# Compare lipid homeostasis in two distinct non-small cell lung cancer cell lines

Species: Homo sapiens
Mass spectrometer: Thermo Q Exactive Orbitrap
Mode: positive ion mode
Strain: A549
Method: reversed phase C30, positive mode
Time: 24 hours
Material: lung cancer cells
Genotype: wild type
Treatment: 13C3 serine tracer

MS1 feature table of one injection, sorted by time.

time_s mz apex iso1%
1503 1032.8959 1.8e5 -
1503 755.7413 1.5e5 -
1503 677.6917 1.5e5 -
1503 260.1571 1.5e5 -
1503 1247.1645 1.5e5 -
1503 424.2115 1.4e5 -
1503 430.3889 1.4e5 -
1504 724.7291 2.0e5 -
1504 241.2272 1.7e5 -
1505 622.6323 2.7e5 -
1505 318.1907 1.8e5 -
1505 1055.9135 1.7e5 -
1505 269.2108 1.5e5 -
1507 554.3479 1.8e5 -
1508 616.4627 2.6e5 -
1508 709.6129 1.8e5 -
1508 476.3730 1.6e5 -
1509 705.6605 1.6e5 -
1509 577.4473 2.2e5 -
1510 996.9136 1.9e5 -
1511 777.7192 2.3e5 -
1511 1008.8958 2.2e5 -
1511 763.7032 1.9e5 -
1511 695.6934 1.8e5 -
1511 716.6021 1.7e5 -
1512 715.6336 2.4e5 -
1512 539.3113 2.2e5 -
1512 587.5152 1.5e5 -
1514 998.9222 2.5e5 -
1515 1040.9709 1.7e5 -
1515 862.8218 2.1e5 -
1515 718.6448 1.7e5 -
1516 920.8631 2.7e5 80
1516 356.2792 1.7e5 -
1516 615.4867 1.4e5 -
1517 724.7292 1.6e5 -
1517 330.1623 1.5e5 -
1518 441.2976 1.5e5 -
1519 956.8639 2.6e5 70
1519 560.3004 2.4e5 -
1519 694.4961 1.5e5 -
1519 527.3196 1.4e5 -
1520 1026.9552 2.3e5 -
1520 720.6235 1.8e5 -
1520 548.9280 1.5e5 -
1520 836.8061 4.3e5 47
1520 563.5394 3.0e5 -
1520 492.4044 2.7e5 -
1520 402.3567 2.0e5 -
1520 457.2414 1.6e5 -
1520 895.8513 1.5e5 -
1521 405.2267 2.4e5 -
1521 864.8372 2.3e5 -
1521 813.7162 2.3e5 -
1521 444.2801 1.7e5 -
1522 781.6922 2.5e5 -
1522 789.6674 1.9e5 -
1522 740.7278 1.6e5 -
1523 783.5803 3.9e5 41
1523 577.9491 2.9e5 -
1523 776.6676 2.7e5 -
1523 804.6993 2.6e5 -
1523 791.7330 2.5e5 -
1523 773.6920 2.1e5 -
1523 999.9228 2.1e5 -
1523 831.7736 1.7e5 -
1523 798.6896 1.7e5 -
1523 430.3889 1.7e5 -
1523 796.7103 1.6e5 -
1523 566.0862 1.6e5 -
1523 718.6452 1.6e5 -
1523 312.3258 1.4e5 -
1524 443.1827 1.7e5 -
1525 626.5910 4.5e5 -
1525 789.6123 2.4e5 -
1525 483.2717 1.9e5 -
1525 223.0635 1.6e5 -
1525 677.6915 1.5e5 -
1526 537.5237 4.2e5 -
1526 847.6546 2.5e5 -
1526 881.6587 2.2e5 -
1526 1020.7771 2.0e5 -
1526 739.7467 1.6e5 -
1526 958.8809 4.9e5 -
1526 810.7913 3.0e5 66
1526 743.7201 2.3e5 -
1526 615.4871 1.9e5 -
1526 399.3467 1.7e5 -
1527 799.7389 2.8e5 -
1527 616.4625 2.6e5 -
1527 998.9212 2.3e5 -
1527 816.7185 2.2e5 -
1527 694.7182 2.0e5 -
1527 719.6759 1.8e5 -
1527 614.4472 1.5e5 -
1528 838.8208 2.9e5 -
1528 723.7080 2.2e5 -
1528 830.7705 2.0e5 -
1528 275.1639 1.8e5 -
1528 788.6664 1.7e5 -
1529 959.8825 3.9e5 -
1529 755.7421 1.8e5 -
1529 424.2113 1.7e5 -
1529 384.2744 1.6e5 -
1529 326.2621 1.6e5 -
1529 442.3008 1.5e5 -
1529 690.6402 1.5e5 -
1530 490.3843 1.8e5 -
1530 338.1748 1.8e5 -
1530 465.4043 1.8e5 -
1530 452.2429 1.7e5 -
1530 464.3914 1.6e5 -
1530 254.0811 1.5e5 -
1530 457.2413 1.5e5 -
1531 694.4957 1.9e5 -
1531 757.6973 1.9e5 -
1531 421.2988 1.8e5 -
1532 709.6122 2.1e5 -
1532 674.5050 2.1e5 -
1532 433.3430 1.8e5 -
1532 300.2894 1.5e5 -
1535 773.7311 2.0e5 -
1535 1247.1694 1.4e5 -
1536 646.6330 4.0e5 -
1536 911.8044 2.5e5 -
1537 673.5294 2.2e5 -
1537 643.6045 2.0e5 -
1537 937.6950 1.9e5 -
1537 937.8902 1.7e5 -
1537 736.5419 1.4e5 -
1538 1082.9367 2.6e5 67
1538 920.8651 2.3e5 91
1538 770.7153 1.7e5 -
1538 732.5461 1.5e5 -
1538 1080.9294 3.3e5 -
1538 724.7292 2.1e5 -
1538 443.1828 1.6e5 -
1540 851.6206 2.6e5 -
1540 789.7247 1.8e5 -
1540 331.2165 1.7e5 -
1540 251.1851 1.7e5 -
1540 528.3741 1.6e5 -
1540 769.7179 1.5e5 -
1540 356.2791 1.4e5 -
1541 763.7036 2.6e5 -
1541 1081.9331 2.2e5 -
1541 712.6422 2.0e5 -
1541 539.3113 1.7e5 -
1541 1009.9679 1.7e5 -
1541 613.5663 1.6e5 -
1541 430.3888 1.5e5 -
1542 1054.9146 4.5e5 72
1542 722.5270 2.5e5 -
1542 791.7351 2.3e5 -
1542 232.0965 2.0e5 -
1543 885.7876 2.5e5 77
1544 788.7230 2.6e5 -
1544 697.5878 2.6e5 -
1544 790.5879 1.6e5 -
1544 1021.8307 1.6e5 -
1544 548.4267 2.9e5 -
1544 894.8481 2.3e5 -
1544 812.7052 1.9e5 -
1544 403.3683 1.5e5 -
1545 643.5781 2.0e5 -
1545 922.8784 1.9e5 -
1545 436.2693 1.7e5 -
1545 498.2851 1.5e5 -
1546 677.6922 1.8e5 -
1546 326.3134 1.8e5 -
1546 297.2898 1.5e5 -
1549 815.7352 3.0e5 -
1549 694.4958 2.2e5 -
1549 614.4475 2.0e5 -
1549 609.5929 1.9e5 -
1550 1010.9168 1.9e5 -
1550 996.9126 1.8e5 -
1550 773.6919 1.8e5 -
1550 399.3464 1.6e5 -
1550 877.6850 1.6e5 -
1550 531.4083 3.5e5 -
1550 665.0123 2.6e5 -
1550 816.7188 2.4e5 -
1550 577.9493 2.3e5 -
1550 388.2194 1.8e5 -
1550 606.9697 1.7e5 -
1550 770.7156 1.4e5 -
1551 786.7441 2.4e5 -
1551 716.6018 2.0e5 -
1551 297.0822 1.7e5 -
1551 802.7034 1.6e5 -
1552 281.2472 1.7e5 -
1552 254.0811 1.5e5 -
1553 606.4679 2.9e5 -
1553 757.6983 2.2e5 -
1553 812.7052 1.9e5 -
1553 367.2685 1.9e5 -
1553 433.2780 1.6e5 -
1553 284.2664 1.5e5 -
1553 539.3115 1.5e5 -
1553 695.6938 1.4e5 -
1554 800.7237 3.3e5 -
1554 664.5101 2.6e5 -
1554 1246.1647 2.1e5 -
1554 734.6957 1.9e5 -
1554 402.3569 1.9e5 -
1554 946.8800 1.7e5 -
1554 490.3839 1.6e5 -
1556 315.2525 1.8e5 -
1556 718.6451 1.7e5 -
1556 452.2429 1.7e5 -
1556 723.7075 1.6e5 -
1557 1014.9145 4.5e5 -
1557 998.9218 2.2e5 -
1557 719.6757 1.5e5 -
1557 259.1901 1.4e5 -
1557 430.3890 1.4e5 -
1558 349.2371 1.6e5 -
1559 715.6344 2.3e5 -
1559 635.4888 2.3e5 -
1559 1009.9690 2.3e5 -
1559 773.7309 2.0e5 -
1559 815.7785 2.0e5 -
1559 1247.1665 1.8e5 -
1559 312.2531 1.7e5 -
1559 860.6882 1.6e5 -
1560 697.5886 2.3e5 -
1561 444.2801 1.6e5 -
1562 610.5961 1.5e5 -
1562 720.5108 1.8e5 -
1562 537.5061 1.6e5 -
1563 1044.9558 2.6e5 -
1563 799.7388 2.5e5 -
1563 743.7204 1.9e5 -
1564 694.7180 1.7e5 -
1564 384.2743 1.7e5 -
1564 269.2472 1.6e5 -
1565 309.2267 2.1e5 -
1566 797.7222 3.2e5 -
1566 864.8381 2.9e5 71
1566 741.5781 2.8e5 -
1566 776.6849 2.1e5 -
1566 554.3476 2.0e5 -
1566 519.9069 1.9e5 -
1566 331.2165 1.5e5 -
1566 418.2798 1.5e5 -
1566 335.2210 1.4e5 -
1567 831.7734 1.8e5 -
1567 283.1748 1.7e5 -
1567 498.3632 1.5e5 -
1567 382.2797 1.4e5 -
1567 577.4471 2.4e5 -
1567 709.6127 2.4e5 -
1567 755.7422 2.0e5 -
1570 1014.9458 4.7e5 -
1570 996.9139 2.7e5 -
1570 1057.9672 1.9e5 -
1570 297.0821 1.9e5 -
1570 613.5667 1.9e5 -
1570 677.6920 1.8e5 -
1570 259.1900 1.7e5 -
1570 465.4046 1.6e5 -
1570 430.3886 1.4e5 -
1571 905.6975 2.2e5 -
1571 651.6667 2.1e5 -
1571 1010.9147 1.8e5 -
1571 690.6415 1.7e5 -
1572 673.5885 4.0e5 -
1572 802.7024 1.7e5 -
1572 527.3190 1.6e5 -
1572 566.0863 1.5e5 -
1573 1008.9630 3.1e5 -
1573 866.8533 2.7e5 -
1573 674.5053 2.4e5 -
1573 812.7052 1.6e5 -
1573 790.6819 4.4e5 59
1573 838.8224 3.3e5 50
1573 483.2715 1.9e5 -
1573 519.9073 1.8e5 -
1573 433.3303 1.8e5 -
1574 565.5558 3.4e5 -
1574 260.1573 1.5e5 -
1575 1056.9646 2.6e5 -
1575 998.9219 2.3e5 -
1575 919.8803 2.1e5 -
1575 457.2412 1.9e5 -
1575 789.7246 1.9e5 -
1575 444.2803 1.6e5 -
1576 777.7195 2.7e5 -
1576 781.6921 2.6e5 -
1576 791.7344 2.5e5 -
1576 551.2407 2.2e5 -
1576 697.5881 2.0e5 -
1576 338.1746 2.0e5 -
1576 860.6886 1.8e5 -
1576 787.7477 1.7e5 -
1576 723.7091 1.6e5 -
1577 1082.9448 4.0e5 -
1577 363.2525 3.9e5 -
1577 797.6872 2.7e5 -
1577 674.5911 2.3e5 -
1577 400.2539 2.2e5 -
1577 673.5297 2.2e5 -
1577 724.7293 2.2e5 -
1577 801.7266 2.1e5 -
1577 275.1638 2.0e5 -
1577 715.6335 2.0e5 -
1577 726.6109 2.0e5 -
1577 1020.7756 1.9e5 -
1577 615.4874 1.8e5 -
1577 542.3381 1.8e5 -
1577 711.6872 1.7e5 -
1577 396.4198 1.7e5 -
1577 254.0810 1.4e5 -
1578 1109.9637 2.2e5 -
1578 735.6707 2.1e5 -
1578 1269.1424 1.7e5 -
1578 251.1850 1.7e5 -
1578 999.9223 1.6e5 -
1579 813.7162 2.2e5 -
1579 643.5768 1.8e5 -
1579 539.3114 1.8e5 -
1579 399.3465 1.7e5 -
1579 788.7225 2.9e5 -
1579 1083.9490 2.7e5 -
1580 786.7442 2.3e5 -
1580 349.2368 1.5e5 -
1581 297.2897 1.9e5 -
1581 664.5102 1.9e5 -
1581 465.4050 1.5e5 -
1582 1108.9607 3.1e5 -
1582 1110.9686 2.6e5 -
1582 776.6850 2.4e5 -
1582 577.4473 2.3e5 -
1582 548.9284 2.0e5 -
1582 433.3430 1.8e5 -
1583 798.6905 1.9e5 -
1584 1246.1646 1.8e5 -
1585 411.0465 3.5e5 -
1585 694.4958 2.6e5 -
1585 830.7704 2.5e5 -
1585 831.7725 2.5e5 -
1585 690.6408 2.2e5 -
1585 424.2115 1.5e5 -
1585 223.0634 1.5e5 -
1585 470.3317 1.5e5 -
1585 588.5543 1.4e5 -
1585 764.6777 3.5e5 -
1585 772.6935 3.4e5 -
1585 327.0778 2.2e5 -
1585 921.7000 2.0e5 -
1586 408.3104 2.0e5 -
1586 593.5683 1.5e5 -
1587 260.1572 1.5e5 -
1588 284.2945 3.0e5 -
1589 1056.9670 2.6e5 -
1589 577.9489 1.7e5 -
1590 846.6510 4.4e5 46
1590 795.7081 3.1e5 -
1590 738.7443 2.9e5 -
1590 356.2275 2.2e5 -
1590 720.5112 1.8e5 -
1590 284.2662 1.7e5 -
1590 259.1900 1.5e5 -
1590 655.5771 1.4e5 -
1591 773.6919 2.4e5 -
1591 269.2108 2.0e5 -
1591 297.0822 1.8e5 -
1591 283.2822 1.6e5 -
1592 851.6200 2.0e5 -
1594 635.4892 2.0e5 -
1594 776.6846 2.0e5 -
1594 542.3385 1.9e5 -
1595 389.3813 1.5e5 -
1596 712.7209 1.5e5 -
1596 418.2584 1.4e5 -
1597 673.5300 2.9e5 -
1597 679.5749 2.8e5 -
1597 974.9113 2.2e5 -
1597 919.8814 2.1e5 -
1597 1056.9248 2.0e5 -
1597 440.3578 1.8e5 -
1597 555.2515 1.6e5 -
1597 414.2696 1.5e5 -
1597 734.6960 1.5e5 -
1598 876.6826 4.7e5 -
1598 941.8551 2.9e5 -
1598 421.2987 2.3e5 -
1598 815.7358 2.2e5 -
1598 1084.9504 2.1e5 -
1598 442.3009 1.5e5 -
1599 723.7085 1.9e5 -
1599 367.2687 1.7e5 -
1599 812.7052 1.6e5 -
1600 651.6406 2.2e5 -
1600 635.9905 2.0e5 -
1600 281.2472 1.6e5 -
1601 791.7351 2.4e5 -
1601 718.6456 1.7e5 -
1601 613.5666 1.5e5 -
